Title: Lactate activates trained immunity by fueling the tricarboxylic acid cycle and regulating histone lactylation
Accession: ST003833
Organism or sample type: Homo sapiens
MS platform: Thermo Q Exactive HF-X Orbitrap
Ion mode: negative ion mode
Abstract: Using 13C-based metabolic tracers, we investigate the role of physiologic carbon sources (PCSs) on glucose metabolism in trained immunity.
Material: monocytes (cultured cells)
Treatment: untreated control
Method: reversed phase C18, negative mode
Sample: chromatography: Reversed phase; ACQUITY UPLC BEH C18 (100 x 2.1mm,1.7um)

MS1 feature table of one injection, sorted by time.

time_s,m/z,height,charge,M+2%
279,785.4225,2.2e3,-,-
279,667.3274,8.0e3,2,-
279,697.2586,2.3e3,-,-
279,836.8785,1.0e3,-,-
281,1017.9830,2.0e3,-,-
281,731.8681,8.5e2,-,-
281,757.3698,2.4e3,2,-
282,948.4455,1.7e3,2,-
282,710.3212,1.1e3,-,-
282,971.3173,1.2e3,-,-
284,760.8826,1.3e3,-,-
286,760.3802,2.3e3,-,-
286,912.9545,1.1e3,-,-
286,765.3856,1.4e3,-,-
287,665.7949,8.3e3,2,-
287,794.4118,2.7e3,2,-
287,844.4977,1.4e3,-,-
288,775.3102,9.0e3,1,-
288,683.4231,1.4e3,-,-
288,724.3005,9.5e2,-,-
289,775.8116,6.8e3,2,-
289,996.9718,2.4e3,1,-
289,837.9297,2.3e3,2,-
289,713.4004,2.3e3,1,-
289,682.4195,3.3e3,-,-
289,953.4578,2.9e3,2,-
289,978.5077,1.7e3,-,-
290,977.0037,5.2e3,1,-
291,655.4186,8.9e2,-,-
291,977.5050,4.3e3,-,-
291,886.4059,1.3e3,-,-
292,761.8298,3.9e3,2,-
292,748.4046,5.3e3,2,-
293,788.4016,2.9e3,2,-
294,749.4078,1.6e3,-,-
295,800.4330,1.6e3,-,-
295,704.3888,8.8e2,-,-
296,721.3607,8.8e2,-,-
296,761.3902,4.6e3,2,-
296,838.9058,1.3e3,2,-
296,814.2025,2.4e3,-,-
297,731.3760,1.9e3,2,-
297,819.4402,1.6e3,2,-
299,770.3467,4.3e3,2,-
299,692.3106,1.6e3,-,-
299,647.3194,1.1e3,-,-
300,761.3928,1.9e3,-,-
301,873.9104,1.1e3,-,-
301,771.3813,8.9e2,-,-
302,759.8885,6.6e3,2,-
302,824.8432,1.7e3,-,-
302,874.4114,1.4e3,-,-
303,784.1559,4.4e3,1,-
304,746.8502,1.7e3,2,-
304,696.3277,1.2e3,2,-
305,746.3889,3.4e3,1,-
305,915.5329,2.3e3,-,-
305,931.8917,2.0e3,2,-
306,939.4634,1.2e3,-,-
307,732.8129,1.1e3,-,-
309,710.3210,1.5e3,-,-
310,831.8508,2.2e3,-,-
310,706.2900,9.3e2,-,-
311,681.3579,2.2e3,-,-
311,680.3551,9.1e3,2,-
311,832.3524,2.0e3,2,-
311,920.4619,1.2e3,-,-
312,967.4231,1.2e3,-,-
312,919.4598,2.1e3,-,-
313,945.4405,3.5e3,1,-
314,771.3204,1.0e3,-,-
315,708.3053,2.2e3,-,-
316,713.3472,2.0e3,2,-
316,694.3254,9.0e2,-,-
317,852.4181,1.7e3,-,-
318,690.3376,1.2e3,-,-
318,676.3513,1.3e3,-,-
319,867.9467,5.5e3,2,-
319,784.1552,1.1e3,-,-
319,911.4618,8.2e3,2,-
320,724.2999,7.7e2,-,-
320,849.8969,1.1e3,-,-
321,756.3958,1.1e3,-,-
322,831.3947,4.2e3,1,-
322,842.4706,1.9e3,-,-
323,655.3345,1.5e3,2,-
324,950.4738,2.4e3,-,-
324,988.4344,4.6e3,2,-
324,676.3173,7.5e3,1,-
324,692.3105,1.7e3,-,-
324,698.2998,1.5e3,-,-
325,710.3212,1.1e3,-,-
325,674.3014,7.7e2,-,-
325,690.2955,1.1e3,-,-
329,796.3856,2.7e3,2,-
330,797.3882,1.1e3,-,-
331,1039.5329,2.2e3,2,-
331,690.2953,9.6e2,-,-
334,677.1755,2.0e3,-,-
334,647.1595,1.1e3,-,-
335,672.1812,3.4e3,1,-
335,645.1629,2.8e3,-,-
335,757.4527,1.1e3,-,-
335,686.8654,8.2e2,-,-
335,993.9968,3.5e3,-,-
335,717.3514,1.3e3,-,-
336,812.4293,2.0e3,-,-
336,676.3169,1.2e3,-,-
336,1002.4603,1.2e4,1,17
336,992.9943,6.8e3,2,-
336,835.3630,3.9e3,2,-
336,1024.4423,3.7e3,1,-
336,994.4986,2.4e3,-,-
336,1046.4232,2.2e3,-,-
336,1003.9841,1.4e3,-,-
336,640.3708,1.1e3,-,-
336,702.3517,1.1e3,-,-
337,1034.6046,1.1e3,-,-
338,1011.5032,4.7e3,2,-
338,1022.4946,1.2e3,-,-
339,722.3836,1.7e3,-,-
340,966.5101,3.4e3,2,-
340,928.9467,1.2e3,-,-
340,722.8851,1.3e3,-,-
340,695.3299,8.8e2,-,-
340,828.4890,1.1e3,-,-
341,930.9535,1.5e3,-,-
341,691.3547,1.2e3,-,-
343,944.4816,1.3e3,-,-
343,812.4578,1.1e3,-,-
344,725.3600,3.8e3,-,-
344,739.3502,2.6e3,1,-
344,700.8523,1.8e3,2,-
344,846.4326,1.7e3,-,-
344,747.3411,1.2e3,-,-
344,852.9295,2.3e3,1,-
344,710.3208,9.2e2,-,-
344,695.3299,8.0e2,-,-
344,741.4565,7.8e2,-,-
345,988.4352,6.6e3,2,-
345,726.3636,1.7e3,-,-
346,853.9011,5.2e3,1,-
346,989.4379,4.5e3,-,-
346,989.9396,2.0e3,-,-
346,999.4256,1.5e3,2,-
346,700.3176,1.4e3,-,-
346,854.4025,2.3e3,2,-
346,805.8510,2.0e3,-,-
348,658.3048,1.2e3,-,-
349,694.3263,2.4e3,-,-
349,693.3141,1.7e3,-,-
349,661.8559,1.9e3,2,-
350,878.4703,1.4e3,-,-
350,696.8369,2.3e3,-,-
350,896.4595,1.4e3,-,-
350,918.9786,1.5e3,-,-
351,917.9755,2.0e3,2,-
351,840.4289,1.4e3,-,-
352,813.4208,1.2e3,-,-
352,776.3871,1.4e3,-,-
353,903.4349,1.3e3,-,-
353,692.3107,3.7e3,-,-
354,674.3004,9.5e2,-,-
355,678.2954,8.4e2,-,-
356,850.5684,1.4e3,-,-
357,775.8952,3.6e3,-,-
357,782.3848,1.7e3,2,-
357,734.3888,1.1e3,-,-
358,1044.9753,6.5e3,2,-
358,775.3935,3.4e3,1,-
360,855.4419,4.4e3,2,-
360,973.4644,2.8e3,1,-
361,683.2737,8.3e2,-,-
363,699.2690,1.5e3,-,-
363,690.2953,1.3e3,-,-
363,902.4626,4.0e3,-,-
363,674.3577,8.4e2,-,-
364,902.9642,3.7e3,2,-
365,740.4975,2.8e3,1,-
365,723.5078,8.3e2,-,-
365,713.4789,2.5e3,-,-
367,695.3297,9.7e2,-,-
367,1032.5333,2.8e3,-,-
367,1033.0341,1.7e3,-,-
368,1032.0312,2.2e3,-,-
368,658.3639,1.2e3,-,-
369,687.3782,9.0e2,-,-
369,974.5191,8.7e2,-,-
370,956.9939,1.8e3,-,-
370,658.3051,9.2e2,-,-
372,846.4335,1.2e3,2,-
372,665.2184,8.8e2,-,-
373,679.3348,9.0e2,-,-
373,1043.5230,2.4e3,2,-
374,981.9600,2.2e3,2,-
374,685.2900,7.8e2,-,-
375,992.9508,2.0e3,2,-
375,983.5282,1.5e3,-,-
376,959.9804,1.3e4,2,-
376,1000.0081,2.8e3,2,-
376,784.4317,1.3e3,-,-
376,961.9834,1.2e3,-,-
376,970.9717,3.3e3,2,-
377,776.8795,7.7e2,2,-
377,674.3003,2.6e3,-,-
377,698.8060,8.6e2,-,-
378,959.4856,7.8e3,-,-
378,668.3092,1.1e3,-,-
378,981.4663,1.3e3,-,-
378,970.4753,1.8e3,-,-
378,657.2930,9.1e2,-,-
379,673.1191,1.0e3,-,-
380,656.2892,1.9e3,-,-
380,771.3972,1.5e3,-,-
380,826.5648,1.3e3,1,-
380,926.9778,4.9e3,-,-
380,685.2897,1.2e3,-,-
381,937.9696,1.3e3,-,-
381,927.4795,4.8e3,2,-
383,668.3088,1.1e3,-,-
383,868.9720,2.0e3,2,-
383,747.5022,9.9e2,-,-
385,663.8246,2.0e3,-,-
385,680.4404,2.5e3,-,-
385,697.2538,7.7e2,-,-
386,856.2510,2.3e3,-,-
387,908.9350,2.4e3,-,-
387,699.2683,1.0e3,-,-
387,652.3141,1.3e3,-,-
389,697.2532,8.3e2,-,-
390,772.5355,8.1e2,-,-
391,665.2185,1.1e3,-,-
391,880.5216,1.6e3,-,-
391,684.9058,1.4e3,-,-
391,670.3529,8.2e2,-,-
395,697.2528,7.7e2,-,-
395,662.2747,7.7e2,-,-
396,690.2949,1.2e3,-,-
396,841.4541,1.1e3,-,-
396,744.3026,1.0e3,-,-
397,684.2774,1.6e3,-,-
397,656.2490,1.2e3,-,-
397,645.2926,1.1e3,-,-
397,962.9856,1.3e3,-,-
397,921.3995,1.1e3,-,-
398,951.4927,3.0e3,2,-
399,682.3072,1.5e3,-,-
399,683.2738,4.0e3,-,-
399,682.0105,1.5e3,-,-
399,666.2934,7.7e2,-,-
400,1043.4945,1.5e3,-,-
400,1036.5129,2.7e3,-,-
400,980.0002,1.5e3,-,-
400,662.2743,1.4e3,-,-
400,640.2926,1.3e3,1,-
400,1034.5082,1.7e4,2,-
400,1045.4985,1.1e4,2,-
401,709.1971,2.9e3,-,-
401,851.5710,1.2e3,-,-
401,753.4580,2.7e3,-,-
401,980.5031,1.9e3,-,-
401,1042.9932,1.6e3,-,-
402,698.8049,1.4e3,-,-
402,690.2943,1.1e3,-,-
402,665.2184,9.5e2,-,-
403,1008.0209,1.9e3,-,-
404,675.3030,8.6e2,-,-
405,694.3750,9.5e2,-,-
406,645.2925,1.5e3,-,-
406,906.4079,1.2e3,-,-
407,751.4787,1.0e3,-,-
407,921.3997,9.7e2,-,-
408,827.5696,1.4e3,-,-
408,662.2752,1.1e3,-,-
408,817.4065,1.6e3,2,-
408,881.4580,1.3e3,-,-
408,881.7917,8.8e2,-,-
408,758.4416,3.0e3,2,-
409,781.4130,1.2e3,-,-
409,708.3052,1.0e3,-,-
409,1007.4576,2.2e3,-,-
409,781.9141,2.0e3,-,-
410,973.9849,1.4e4,2,-
410,995.9662,2.9e3,1,-
410,660.2585,1.9e3,-,-
410,1017.9497,1.8e3,-,-
410,690.2942,8.5e2,-,-
410,682.3073,8.1e2,-,-
410,984.9758,3.4e3,2,-
411,1006.9566,2.1e3,-,-
411,996.4674,2.2e3,-,-
412,676.3157,9.8e3,-,-
412,1017.0114,8.0e3,2,-
412,1048.1681,3.1e3,-,-
412,1048.5021,2.7e3,-,-
412,1028.0018,2.3e3,2,-
412,863.3591,1.5e3,-,-
412,704.8218,8.3e2,-,-
413,1038.9934,2.2e3,2,-
413,1048.8359,2.2e3,-,-
413,726.6930,1.7e3,3,-
413,1047.8339,1.5e3,-,-
413,725.6904,6.0e3,3,-
413,670.2966,1.2e3,-,-
413,642.3105,7.7e2,-,-
414,652.3139,3.6e3,1,-
414,720.3045,1.4e3,-,-
415,1045.5210,2.4e3,2,-
415,780.0465,4.0e3,3,-
415,677.3192,3.7e3,-,-
415,726.3586,3.5e3,-,-
416,744.3025,1.5e3,-,-
416,690.2947,1.2e3,-,-
417,656.2493,1.4e3,-,-
417,977.0178,2.2e3,2,-
418,685.2896,2.7e3,-,-
418,656.2878,1.3e3,-,-
419,944.0066,1.9e3,-,-
419,648.2477,1.7e3,-,-
419,658.2657,8.6e2,-,-
420,834.4644,2.5e3,2,-
420,944.5075,1.9e3,-,-
421,669.2930,3.3e3,1,-
421,704.8224,1.7e3,-,-
421,746.3187,8.7e2,-,-
421,640.2945,8.1e2,-,-
421,679.3348,2.3e3,-,-
421,682.3241,1.4e3,-,-
421,885.5566,1.2e3,-,-
421,642.3104,2.2e3,1,-
421,717.3668,1.6e3,2,-
423,837.5923,9.6e2,-,-
424,814.1886,1.2e3,-,-
424,1029.5825,2.7e3,1,-
424,696.2579,1.9e3,-,-
424,657.2237,1.7e3,-,-
424,730.2050,1.7e3,-,-
424,668.2561,9.2e2,-,-
424,798.1947,7.7e2,-,-
424,740.2335,6.5e3,1,-
424,712.2351,5.1e3,1,-
424,750.1911,5.1e3,1,-
424,644.2464,4.1e3,-,-
424,786.2415,3.5e3,1,-
424,818.1778,3.2e3,1,-
424,708.2231,2.9e3,-,-
424,824.2168,2.8e3,-,-
424,781.3811,2.8e3,1,-
424,780.2238,2.7e3,-,-
424,662.2162,2.3e3,-,-
424,642.2317,2.3e3,-,-
424,656.2194,2.0e3,-,-
424,846.2005,1.4e3,-,-
425,650.2631,2.9e4,1,5
425,711.8913,1.7e4,2,-
425,672.2446,1.1e4,1,-
425,718.2522,8.5e3,1,-
425,682.2020,6.7e3,1,-
425,808.2225,2.9e3,-,-
425,848.2119,1.7e3,-,-
425,874.5677,1.6e3,-,-
425,702.2358,1.5e3,-,-
425,776.2122,1.3e3,-,-
425,732.2032,1.3e3,-,-
425,689.2370,1.3e3,-,-
425,749.4500,1.2e3,-,-
425,739.0892,1.1e3,-,-
425,664.2130,1.0e3,-,-
425,807.0786,9.7e2,-,-
425,725.2125,9.7e2,-,-
425,866.5145,4.5e3,1,-
425,756.2300,2.6e3,-,-
425,778.2111,2.5e3,-,-
425,667.2532,2.4e3,-,-
425,734.2164,2.3e3,-,-
425,802.2052,2.0e3,-,-
425,740.1602,1.7e3,-,-
425,672.1713,1.5e3,-,-
425,669.1744,1.4e3,-,-
425,702.2783,1.3e3,-,-
425,832.2330,1.1e3,-,-
425,764.2460,1.1e3,-,-
426,934.5006,2.9e3,-,-
426,707.1531,2.0e3,-,-
426,640.2343,1.8e3,-,-
426,645.2497,1.8e3,-,-
426,956.4843,1.7e3,-,-
426,761.9068,1.7e3,2,-
426,710.2211,1.6e3,-,-
426,655.1062,1.6e3,-,-
426,681.4617,1.6e3,-,-
426,892.2057,1.6e3,-,-
426,886.1886,1.4e3,-,-
426,735.2417,1.4e3,-,-
426,808.1491,1.2e3,-,-
426,697.2604,1.2e3,-,-
426,670.2292,2.1e3,-,-
427,738.2180,1.1e3,-,-
427,680.1870,9.3e2,-,-
427,648.2478,3.4e3,1,-
